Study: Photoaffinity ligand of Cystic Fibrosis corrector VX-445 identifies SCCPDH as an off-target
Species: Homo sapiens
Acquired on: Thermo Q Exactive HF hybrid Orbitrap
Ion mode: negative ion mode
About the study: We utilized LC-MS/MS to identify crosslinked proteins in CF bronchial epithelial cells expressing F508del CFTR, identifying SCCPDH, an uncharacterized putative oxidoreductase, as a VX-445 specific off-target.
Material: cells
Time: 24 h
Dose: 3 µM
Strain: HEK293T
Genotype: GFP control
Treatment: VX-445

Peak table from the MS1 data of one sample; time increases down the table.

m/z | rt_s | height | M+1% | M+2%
174.955 | 598 | 2.2e5 | - | -
73.569 | 598 | 9.0e4 | - | -
662.605 | 598 | 6.1e4 | 12 | -
711.092 | 598 | 6.0e4 | 59 | -
993.659 | 598 | 3.9e4 | 84 | -
73.570 | 598 | 2.2e4 | - | -
112.936 | 599 | 9.5e4 | - | -
235.003 | 599 | 2.5e4 | - | -
884.171 | 601 | 1.2e5 | 34 | -
290.968 | 601 | 4.2e4 | - | -
267.010 | 601 | 2.6e4 | - | -
134.027 | 602 | 5.9e4 | 12 | -
321.033 | 602 | 2.5e4 | - | -
319.043 | 602 | 6.6e4 | - | -
443.128 | 602 | 7.4e4 | 21 | -
222.059 | 602 | 3.5e4 | - | -
243.042 | 602 | 9.8e4 | - | -
320.985 | 603 | 2.6e4 | - | -
222.057 | 603 | 3.4e4 | - | -
90.010 | 603 | 6.3e4 | - | -
320.040 | 603 | 4.4e4 | 20 | -
111.008 | 603 | 3.2e4 | - | -
481.090 | 604 | 4.5e4 | 17 | -
465.109 | 604 | 3.9e4 | - | -
356.999 | 604 | 5.5e4 | - | -
91.030 | 604 | 3.0e4 | - | -
341.019 | 605 | 6.6e4 | - | -
193.926 | 605 | 2.2e4 | - | -
438.996 | 605 | 3.3e4 | - | -
112.985 | 606 | 2.0e5 | - | -
116.928 | 606 | 9.0e4 | - | -
106.041 | 609 | 5.0e4 | - | -
207.044 | 610 | 2.9e4 | - | -
194.946 | 610 | 1.0e5 | - | -
116.928 | 611 | 1.0e5 | - | -
112.985 | 611 | 2.1e5 | - | -
412.882 | 612 | 2.4e4 | - | -
533.106 | 612 | 5.3e4 | 18 | -
338.067 | 614 | 1.1e5 | 11 | -
314.906 | 614 | 3.7e4 | - | -
132.867 | 614 | 5.4e4 | - | -
164.956 | 614 | 3.7e4 | - | -
216.928 | 615 | 4.7e4 | - | -
104.025 | 616 | 4.1e4 | - | -
445.053 | 616 | 2.9e4 | 16 | -
91.030 | 616 | 2.6e4 | - | -
134.864 | 616 | 3.0e4 | - | -
558.065 | 617 | 7.7e4 | 15 | -
160.975 | 618 | 1.0e5 | - | -
116.928 | 619 | 1.1e5 | - | -
134.046 | 619 | 8.5e4 | - | -
132.980 | 620 | 4.9e4 | - | -
102.988 | 620 | 2.8e4 | - | -
210.950 | 620 | 7.8e4 | - | -
175.968 | 620 | 3.3e4 | 16 | -
289.949 | 621 | 5.8e4 | 26 | 28
235.926 | 621 | 4.2e4 | - | -
226.966 | 621 | 3.8e4 | - | -
742.801 | 621 | 3.0e4 | - | -
392.905 | 621 | 2.2e4 | - | -
500.920 | 621 | 4.5e4 | - | -
120.954 | 621 | 2.9e4 | - | -
501.921 | 621 | 2.6e4 | - | -
116.986 | 621 | 5.9e4 | - | -
278.925 | 621 | 5.0e4 | 27 | 28
102.988 | 621 | 4.7e4 | - | -
262.930 | 621 | 4.3e4 | 23 | 59
502.917 | 621 | 2.5e4 | - | -
304.909 | 622 | 2.7e4 | - | -
146.938 | 622 | 3.3e4 | - | -
161.979 | 622 | 4.2e4 | - | -
115.920 | 622 | 3.2e4 | - | -
386.939 | 623 | 1.8e5 | - | -
102.988 | 623 | 6.7e4 | - | -
97.959 | 623 | 2.5e4 | - | -
78.959 | 623 | 2.1e5 | - | -
393.511 | 623 | 6.0e4 | - | -
337.022 | 623 | 4.8e4 | - | -
288.936 | 623 | 4.4e4 | - | -
116.928 | 623 | 1.2e5 | - | -
164.944 | 623 | 9.3e4 | - | -
404.496 | 623 | 4.2e4 | 64 | -
666.044 | 623 | 3.8e4 | - | -
192.939 | 623 | 3.4e4 | - | -
388.937 | 623 | 7.3e4 | 29 | -
788.031 | 623 | 4.9e4 | 59 | 42
337.520 | 623 | 2.8e4 | - | -
336.521 | 624 | 1.6e5 | - | -
676.048 | 624 | 6.9e4 | 24 | -
396.489 | 624 | 4.5e4 | - | -
276.954 | 624 | 3.3e4 | - | -
279.916 | 624 | 3.2e4 | - | -
151.521 | 624 | 3.1e4 | - | -
430.477 | 624 | 2.8e4 | 48 | -
651.048 | 624 | 2.7e4 | 86 | -
617.060 | 624 | 1.8e5 | 64 | -
370.508 | 624 | 8.0e4 | 34 | -
387.940 | 624 | 6.9e4 | - | -
394.012 | 624 | 2.6e4 | 35 | -
210.950 | 624 | 1.2e5 | 14 | -
704.042 | 624 | 4.9e4 | - | -
280.913 | 624 | 4.4e4 | - | -
148.949 | 624 | 3.9e4 | - | -
144.923 | 624 | 2.4e4 | - | -
278.915 | 624 | 1.3e5 | - | -
136.939 | 624 | 6.9e4 | - | -
86.994 | 624 | 5.2e4 | - | -
173.926 | 624 | 4.6e4 | - | -
120.944 | 624 | 3.3e4 | - | -
262.912 | 624 | 2.6e4 | - | -
666.546 | 624 | 2.2e4 | - | -
116.985 | 625 | 1.0e5 | - | -
274.963 | 625 | 5.3e4 | 21 | -
362.507 | 625 | 3.8e4 | - | -
392.896 | 625 | 3.3e4 | - | -
78.959 | 625 | 2.1e5 | - | -
675.053 | 625 | 1.6e5 | - | -
210.940 | 625 | 1.5e5 | 14 | 20
100.933 | 625 | 8.2e4 | - | -
194.927 | 625 | 6.2e4 | - | -
726.013 | 625 | 3.9e4 | 37 | -
262.902 | 625 | 3.2e4 | - | -
677.029 | 625 | 3.2e4 | 46 | -
422.471 | 625 | 2.5e4 | - | -
129.936 | 625 | 2.2e4 | - | -
116.985 | 625 | 9.9e4 | - | -
97.959 | 625 | 3.8e4 | - | -
166.930 | 625 | 2.6e4 | - | -
609.083 | 626 | 3.9e4 | - | -
628.057 | 626 | 2.5e4 | - | -
132.980 | 627 | 9.0e4 | - | -
202.072 | 628 | 3.2e4 | - | -
349.054 | 628 | 2.7e4 | - | -
89.024 | 628 | 2.3e5 | - | -
248.077 | 629 | 4.5e4 | - | -
78.959 | 629 | 2.2e5 | - | -
106.041 | 629 | 5.7e4 | - | -
89.024 | 629 | 2.0e5 | - | -
116.928 | 633 | 9.0e4 | - | -
132.867 | 633 | 5.2e4 | - | -
91.030 | 634 | 2.5e4 | - | -
116.928 | 634 | 1.0e5 | - | -
134.047 | 634 | 7.2e4 | - | -
259.022 | 634 | 2.1e5 | - | -
112.985 | 636 | 1.8e5 | - | -
232.932 | 636 | 2.2e4 | - | -
134.865 | 637 | 2.3e4 | - | -
78.959 | 637 | 2.3e5 | - | -
89.024 | 637 | 2.1e5 | - | -
134.046 | 637 | 6.3e4 | - | -
112.985 | 638 | 1.8e5 | - | -
112.985 | 640 | 1.9e5 | - | -
216.928 | 640 | 3.1e4 | - | -
132.867 | 640 | 6.0e4 | - | -
164.956 | 641 | 3.2e4 | - | -
134.046 | 641 | 6.7e4 | - | -
78.959 | 642 | 2.3e5 | - | -
134.046 | 643 | 6.4e4 | - | -
112.985 | 644 | 1.9e5 | - | -
587.031 | 644 | 4.6e4 | 20 | -
191.019 | 645 | 1.7e5 | - | -
90.010 | 645 | 5.4e4 | - | -
112.985 | 645 | 1.7e5 | - | -
104.025 | 645 | 3.8e4 | - | -
196.894 | 645 | 3.6e4 | - | -
231.931 | 645 | 6.1e4 | 6 | -
425.081 | 646 | 6.5e4 | 16 | 10
685.009 | 646 | 2.8e4 | - | -
241.059 | 646 | 2.8e4 | - | -
89.024 | 646 | 2.2e5 | - | -
191.019 | 647 | 1.8e5 | - | -
134.046 | 647 | 7.1e4 | - | -
350.103 | 647 | 3.6e4 | 16 | -
138.984 | 647 | 2.2e4 | - | -
191.019 | 648 | 1.9e5 | - | -
91.030 | 649 | 2.8e4 | - | -
112.985 | 649 | 2.0e5 | - | -
158.978 | 649 | 1.6e5 | - | -
89.024 | 650 | 2.3e5 | - | -
536.069 | 651 | 3.0e4 | 18 | -
194.946 | 652 | 5.2e4 | - | -
132.867 | 652 | 4.9e4 | - | -
116.928 | 653 | 8.5e4 | - | -
176.935 | 653 | 3.0e4 | - | -
353.004 | 655 | 9.8e4 | - | -
588.076 | 656 | 1.7e5 | 17 | 5
134.046 | 656 | 6.9e4 | - | -
195.051 | 656 | 3.3e4 | - | -
524.940 | 656 | 2.7e4 | - | -
111.008 | 658 | 2.9e4 | - | -
709.124 | 658 | 4.7e4 | 29 | -
633.128 | 658 | 6.2e4 | 24 | -
731.107 | 658 | 2.4e4 | 27 | -
308.978 | 659 | 3.9e4 | - | -
649.093 | 659 | 2.5e4 | 30 | -
613.153 | 659 | 2.4e4 | - | -
402.995 | 660 | 1.6e5 | 11 | 5
146.960 | 660 | 5.8e4 | - | -
78.959 | 661 | 2.1e5 | - | -
116.928 | 664 | 8.0e4 | - | -
89.024 | 665 | 2.2e5 | - | -
178.948 | 667 | 8.3e4 | - | -
109.040 | 667 | 3.4e4 | - | -
78.959 | 667 | 1.8e5 | - | -
134.046 | 667 | 7.0e4 | - | -
107.025 | 667 | 4.7e4 | - | -
90.010 | 668 | 5.6e4 | - | -
226.927 | 668 | 9.4e4 | - | -
310.880 | 668 | 6.8e4 | - | -
164.927 | 668 | 4.4e4 | - | -
372.901 | 668 | 3.9e4 | - | -
434.872 | 669 | 8.3e4 | 9 | -
564.830 | 669 | 3.7e4 | - | -
502.860 | 669 | 3.1e4 | - | -
242.943 | 669 | 3.5e4 | - | -
509.975 | 669 | 3.0e4 | - | -
570.797 | 669 | 2.6e4 | - | -
118.965 | 669 | 7.9e4 | - | -
176.960 | 669 | 5.6e4 | - | -
132.867 | 670 | 4.3e4 | - | -
208.917 | 670 | 4.2e4 | - | -
178.948 | 670 | 1.1e5 | - | -
440.838 | 670 | 4.0e4 | - | -
174.961 | 671 | 2.5e4 | - | -
134.046 | 671 | 6.9e4 | 7 | -
118.966 | 671 | 6.9e4 | - | -
90.010 | 674 | 4.9e4 | - | -
91.030 | 674 | 2.7e4 | - | -
378.867 | 674 | 2.6e4 | - | -
116.928 | 674 | 6.6e4 | - | -
134.046 | 675 | 6.4e4 | - | -
116.928 | 676 | 7.0e4 | - | -
158.978 | 676 | 6.3e4 | - | -
338.989 | 677 | 8.9e4 | - | -
106.041 | 677 | 4.5e4 | - | -
132.867 | 678 | 4.8e4 | - | -
248.909 | 678 | 3.3e4 | - | -
112.985 | 678 | 1.7e5 | - | -
118.965 | 679 | 3.4e4 | - | -
146.961 | 680 | 1.5e5 | - | -
91.030 | 680 | 2.4e4 | - | -
90.010 | 681 | 5.5e4 | - | -
112.985 | 681 | 1.8e5 | - | -
116.928 | 681 | 7.4e4 | - | -
78.959 | 681 | 1.8e5 | - | -
158.978 | 681 | 5.8e4 | - | -
134.047 | 682 | 6.8e4 | - | -
742.070 | 682 | 3.2e4 | - | -
146.960 | 683 | 1.4e5 | - | -
107.025 | 684 | 4.0e4 | - | -
78.959 | 684 | 1.9e5 | - | -
191.019 | 684 | 1.1e5 | - | -
134.046 | 684 | 6.3e4 | - | -
89.024 | 685 | 2.2e5 | - | -
104.025 | 685 | 3.9e4 | - | -
116.928 | 686 | 7.2e4 | - | -
89.024 | 686 | 2.2e5 | - | -
134.046 | 688 | 6.9e4 | - | -
78.959 | 688 | 1.8e5 | - | -
132.867 | 688 | 4.8e4 | - | -
134.046 | 689 | 7.1e4 | - | -
146.960 | 690 | 1.2e5 | - | -
146.960 | 692 | 1.1e5 | - | -
91.030 | 692 | 2.9e4 | - | -
132.867 | 693 | 6.2e4 | - | -
134.046 | 693 | 7.3e4 | - | -
95.025 | 694 | 2.9e4 | - | -
146.960 | 694 | 1.0e5 | - | -
158.978 | 697 | 5.5e4 | - | -
89.024 | 697 | 2.2e5 | - | -
134.046 | 697 | 7.2e4 | - | -
112.985 | 697 | 1.9e5 | - | -
368.999 | 697 | 2.4e4 | - | -
134.047 | 700 | 6.8e4 | - | -
107.025 | 700 | 4.5e4 | - | -
90.010 | 704 | 5.4e4 | - | -
134.047 | 704 | 7.1e4 | - | -
442.017 | 705 | 3.9e4 | - | -
112.985 | 705 | 1.9e5 | - | -
116.928 | 705 | 6.6e4 | - | -
146.961 | 706 | 7.9e4 | - | -
90.010 | 707 | 5.2e4 | - | -
191.019 | 708 | 1.1e5 | - | -
132.867 | 709 | 5.8e4 | - | -
89.024 | 710 | 2.2e5 | - | -
191.019 | 710 | 1.2e5 | - | -
116.928 | 711 | 6.8e4 | - | -
112.985 | 711 | 2.0e5 | - | -
134.046 | 711 | 6.9e4 | - | -
132.867 | 711 | 6.4e4 | - | -
338.989 | 712 | 1.1e5 | 8 | -
146.960 | 712 | 7.5e4 | - | -
134.046 | 714 | 7.3e4 | - | -
106.041 | 714 | 5.0e4 | - | -
78.959 | 714 | 1.7e5 | - | -
547.958 | 715 | 1.0e5 | - | -
191.019 | 715 | 1.3e5 | - | -
132.867 | 716 | 6.7e4 | - | -
90.010 | 716 | 5.5e4 | - | -
190.928 | 717 | 4.8e4 | - | -
146.960 | 717 | 7.0e4 | - | -
132.867 | 718 | 6.7e4 | - | -
112.985 | 719 | 2.0e5 | - | -
89.024 | 719 | 2.1e5 | - | -
134.046 | 721 | 6.9e4 | - | -
112.985 | 722 | 2.0e5 | - | -
78.959 | 722 | 1.7e5 | - | -
132.867 | 722 | 6.4e4 | - | -
146.960 | 722 | 6.0e4 | - | -
116.928 | 722 | 6.6e4 | - | -
90.010 | 724 | 4.8e4 | - | -
78.959 | 725 | 1.7e5 | - | -
134.046 | 725 | 7.9e4 | - | -
191.019 | 725 | 1.4e5 | - | -
146.961 | 727 | 5.8e4 | - | -
134.046 | 728 | 7.0e4 | - | -
524.930 | 728 | 2.7e4 | 12 | -
134.046 | 728 | 6.9e4 | - | -
194.946 | 729 | 3.3e4 | - | -
191.019 | 729 | 1.4e5 | - | -
132.867 | 730 | 7.6e4 | - | -
107.025 | 730 | 4.9e4 | - | -
146.961 | 732 | 5.5e4 | - | -
106.041 | 732 | 5.4e4 | - | -
134.046 | 735 | 7.4e4 | - | -
107.025 | 736 | 4.7e4 | - | -
112.985 | 736 | 2.0e5 | - | -
78.959 | 737 | 1.7e5 | - | -
90.010 | 737 | 5.4e4 | 5 | -
132.867 | 737 | 8.0e4 | - | -
116.928 | 738 | 5.8e4 | - | -
146.938 | 738 | 3.7e4 | - | -
191.019 | 738 | 1.6e5 | - | -
146.960 | 739 | 5.4e4 | - | -
95.025 | 739 | 3.2e4 | - | -
107.025 | 740 | 4.8e4 | - | -
191.019 | 741 | 1.5e5 | - | -
134.046 | 741 | 7.4e4 | - | -
132.867 | 741 | 8.1e4 | - | -
191.019 | 743 | 1.5e5 | - | -
116.928 | 744 | 5.8e4 | - | -
216.928 | 746 | 3.2e4 | - | -
91.030 | 747 | 2.9e4 | - | -
191.019 | 747 | 1.5e5 | - | -
112.985 | 747 | 2.0e5 | - | -
91.030 | 747 | 2.6e4 | - | -
78.959 | 748 | 1.7e5 | - | -
191.019 | 748 | 1.6e5 | - | -
134.046 | 748 | 8.4e4 | - | -
132.867 | 749 | 9.2e4 | - | -
134.046 | 750 | 7.5e4 | - | -
91.030 | 750 | 3.0e4 | - | -
78.959 | 750 | 1.6e5 | - | -
116.928 | 752 | 5.8e4 | - | -
106.041 | 753 | 6.2e4 | - | -
121.040 | 754 | 3.2e4 | - | -
132.867 | 754 | 9.2e4 | - | -
191.019 | 755 | 1.6e5 | - | -
106.041 | 755 | 4.3e4 | - | -
116.928 | 756 | 5.2e4 | - | -
89.024 | 756 | 2.0e5 | - | -
134.046 | 757 | 7.6e4 | - | -
90.010 | 757 | 5.6e4 | - | -
191.019 | 759 | 1.6e5 | - | -
104.025 | 759 | 4.6e4 | - | -
78.959 | 759 | 1.6e5 | - | -
90.010 | 759 | 5.8e4 | - | -
95.025 | 761 | 3.5e4 | - | -
89.024 | 761 | 2.1e5 | - | -
190.928 | 761 | 6.4e4 | - | -
109.040 | 761 | 3.8e4 | - | -
132.867 | 761 | 1.1e5 | - | -
134.046 | 761 | 7.9e4 | - | -
90.010 | 761 | 6.0e4 | - | -
191.019 | 762 | 1.7e5 | - | -
107.025 | 762 | 5.0e4 | - | -
112.985 | 763 | 2.0e5 | - | -
116.928 | 763 | 5.6e4 | - | -
134.046 | 763 | 7.4e4 | - | -
146.938 | 763 | 4.4e4 | - | -
90.010 | 764 | 5.2e4 | 6 | -
191.019 | 764 | 1.7e5 | - | -
116.928 | 764 | 5.1e4 | - | -
78.959 | 765 | 1.6e5 | - | -
190.928 | 765 | 6.4e4 | - | -
107.025 | 766 | 4.7e4 | - | -
116.928 | 766 | 5.0e4 | - | -
132.867 | 766 | 9.7e4 | - | -
191.019 | 767 | 1.6e5 | - | -
134.046 | 768 | 7.1e4 | - | -
90.010 | 769 | 5.4e4 | - | -
146.960 | 769 | 3.9e4 | - | -
116.928 | 770 | 5.6e4 | - | -
134.046 | 771 | 7.3e4 | - | -
91.030 | 772 | 2.9e4 | - | -
90.010 | 772 | 5.2e4 | - | -
107.025 | 772 | 5.0e4 | - | -
106.041 | 773 | 6.8e4 | - | -
132.867 | 774 | 1.0e5 | - | -
190.928 | 775 | 6.4e4 | - | -
